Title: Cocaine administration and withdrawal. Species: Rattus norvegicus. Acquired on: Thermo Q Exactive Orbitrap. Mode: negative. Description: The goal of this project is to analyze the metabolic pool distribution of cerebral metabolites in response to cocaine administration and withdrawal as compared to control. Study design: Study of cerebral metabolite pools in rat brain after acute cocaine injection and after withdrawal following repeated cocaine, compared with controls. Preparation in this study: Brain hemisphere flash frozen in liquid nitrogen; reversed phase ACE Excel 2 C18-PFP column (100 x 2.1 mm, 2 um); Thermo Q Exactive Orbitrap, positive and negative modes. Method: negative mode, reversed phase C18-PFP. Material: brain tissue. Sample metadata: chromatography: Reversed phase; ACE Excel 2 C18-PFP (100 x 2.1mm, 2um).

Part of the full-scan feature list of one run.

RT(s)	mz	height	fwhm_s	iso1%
354	938.6	2.2e4	2	-
354	981.0	2.0e4	7	-
354	685.7	2.0e4	2	-
354	675.7	1.8e4	16	-
354	405.4	1.1e4	3	-
354	849.0	9.5e3	3	-
354	940.5	9.1e3	7	-
354	941.4	8.9e3	3	-
354	249.2	7.3e3	6	-
354	825.8	7.2e3	9	-
354	322.4	7.0e3	4	-
354	387.3	6.1e3	4	-
354	158.2	5.6e3	3	-
355	400.9	4.1e4	5	28
355	665.8	3.1e4	2	-
355	646.7	3.0e4	35	-
355	891.7	2.3e4	5	-
355	959.0	2.2e4	2	41
355	620.3	2.1e4	3	-
355	672.6	1.8e4	6	-
355	878.4	1.7e4	7	-
355	882.8	1.4e4	3	-
355	943.5	1.3e4	3	-
355	846.5	1.1e4	5	-
355	715.5	1.1e4	3	-
355	378.2	1.0e4	3	-
355	987.8	9.8e3	3	-
355	735.6	9.4e3	4	-
355	498.9	8.9e3	6	-
355	744.1	7.6e3	3	-
355	934.5	6.9e3	6	-
355	829.5	6.1e3	4	-
355	420.9	4.1e4	3	-
355	420.2	3.9e4	2	-
355	368.4	3.7e4	4	-
355	687.8	2.1e4	2	-
355	664.6	1.9e4	2	-
355	857.7	1.5e4	5	-
355	883.7	1.4e4	3	-
355	603.9	1.4e4	3	-
355	679.7	1.2e4	3	69
355	462.4	1.1e4	2	-
355	730.9	1.1e4	3	-
355	793.8	1.1e4	2	-
355	996.7	1.1e4	7	-
355	845.6	9.0e3	9	-
355	652.2	8.9e3	3	-
355	579.8	8.8e3	6	-
355	360.4	8.7e3	16	-
355	887.6	8.3e3	6	-
355	827.8	7.6e3	4	-
355	813.7	7.4e3	3	-
355	781.8	7.3e3	3	-
355	567.5	7.2e3	3	-
355	839.1	6.9e3	5	-
355	525.4	6.7e3	4	-
356	608.9	2.4e4	9	-
356	550.8	1.1e4	4	-
356	622.4	9.0e3	4	-
356	757.6	8.8e3	7	-
356	954.2	8.4e3	9	-
356	747.6	7.4e3	5	-
356	707.6	7.1e3	5	-
356	834.3	3.2e4	5	-
356	382.3	1.5e4	3	-
356	772.2	1.4e4	2	-
356	993.7	9.6e3	3	-
356	703.6	9.5e3	8	-
356	736.8	9.3e3	3	-
356	636.5	9.3e3	4	-
356	698.6	9.2e3	7	-
356	978.1	8.0e3	6	-
356	942.5	7.9e3	2	-
356	780.5	7.6e3	4	-
356	528.7	6.1e3	3	-
356	973.8	5.6e3	3	-
357	639.6	4.2e4	2	39
357	863.3	3.4e4	5	-
357	530.4	1.9e4	2	-
357	297.3	1.7e4	8	-
357	541.4	1.5e4	3	-
357	577.4	1.4e4	3	-
357	826.7	1.4e4	2	-
357	640.4	1.4e4	3	-
357	806.5	9.2e3	5	-
357	948.5	8.4e3	3	-
357	187.2	8.2e3	5	-
357	229.3	7.7e3	2	-
357	364.3	5.9e3	3	-
357	341.2	3.2e4	2	30
357	241.3	2.4e4	3	-
357	540.3	2.4e4	2	-
357	577.9	2.3e4	3	48
357	630.8	2.1e4	6	-
357	683.8	1.4e4	3	-
357	932.7	1.3e4	2	-
357	550.6	1.3e4	7	-
357	884.7	1.2e4	5	-
357	720.6	9.9e3	5	-
357	692.8	9.5e3	4	-
357	967.0	9.2e3	4	-
357	562.7	8.5e3	5	-
357	425.5	8.4e3	5	-
357	825.4	6.5e3	4	-
357	433.1	3.4e4	2	40
357	645.1	2.9e4	5	-
357	569.4	2.6e4	2	-
357	917.2	1.7e4	3	-
357	655.7	1.5e4	4	-
357	183.3	1.1e4	5	-
357	693.8	8.9e3	6	-
357	499.3	8.9e3	4	-
357	323.3	7.9e3	4	-
357	947.1	7.1e3	8	-
357	716.5	6.5e3	3	-
358	837.6	1.2e4	3	68
358	879.3	1.1e4	15	-
358	451.4	9.7e3	8	-
358	402.3	8.9e3	3	-
358	551.7	8.0e3	4	-
358	954.9	7.9e3	4	-
358	151.0	7.4e3	6	-
358	782.5	6.1e3	4	-
358	962.9	5.9e3	3	-
358	533.5	5.6e3	2	-
358	897.2	2.7e4	4	-
358	955.5	1.7e4	3	-
358	910.0	1.1e4	2	-
358	922.6	9.3e3	4	-
358	943.2	8.1e3	2	-
358	842.5	6.9e3	4	-
358	689.6	6.1e3	4	-
359	976.1	3.1e4	3	39
359	723.1	1.1e4	6	-
359	461.3	8.5e3	8	-
359	654.4	8.3e3	8	-
359	307.4	8.2e3	6	-
359	624.4	7.7e3	7	-
359	896.8	2.9e4	6	-
359	375.3	2.3e4	2	-
359	725.1	1.7e4	4	-
359	335.3	1.7e4	2	-
359	437.5	1.4e4	4	-
359	708.7	1.2e4	3	-
359	946.6	1.1e4	7	-
359	441.4	8.8e3	5	-
359	621.7	8.8e3	4	-
359	828.0	7.8e3	3	-
359	807.9	7.4e3	6	-
359	802.3	7.0e3	3	-
359	906.4	6.0e3	3	-
359	422.9	4.7e4	3	-
359	656.7	4.1e4	6	-
359	891.3	3.4e4	3	-
359	405.2	2.9e4	3	-
359	887.9	2.6e4	3	-
359	754.8	2.4e4	2	70
359	763.5	2.4e4	10	-
359	423.9	2.2e4	3	-
359	418.5	2.2e4	4	-
359	374.6	1.7e4	2	-
359	389.3	1.6e4	2	-
359	823.5	1.5e4	17	67
359	686.2	1.4e4	7	-
359	709.5	1.4e4	2	-
359	413.3	1.1e4	2	-
359	696.6	1.1e4	5	-
359	245.2	1.0e4	2	-
359	169.1	1.0e4	4	-
359	969.7	9.9e3	12	-
359	336.3	9.0e3	4	-
359	941.9	8.3e3	4	-
359	939.0	7.8e3	3	-
359	520.6	7.7e3	7	-
359	161.1	6.7e3	7	-
359	189.0	6.7e3	2	-
359	474.5	6.4e3	4	-
359	972.1	6.2e3	5	-
359	693.6	5.6e3	4	-
359	471.2	5.5e3	2	-
360	394.7	4.4e4	1	-
360	966.1	4.4e4	4	-
360	979.4	4.3e4	5	61
360	764.7	3.8e4	2	-
360	718.6	2.8e4	17	-
360	407.2	2.3e4	2	-
360	273.3	1.9e4	3	-
360	773.7	1.8e4	2	-
360	796.0	1.7e4	4	-
360	930.2	1.7e4	2	-
360	850.6	1.6e4	7	-
360	728.7	1.4e4	6	-
360	438.6	1.3e4	1	-
360	772.7	1.0e4	2	-
360	523.4	9.5e3	9	-
360	455.4	9.4e3	4	-
360	920.2	8.3e3	11	-
360	704.8	7.5e3	3	-
360	399.3	7.3e3	4	-
360	197.1	7.1e3	10	-
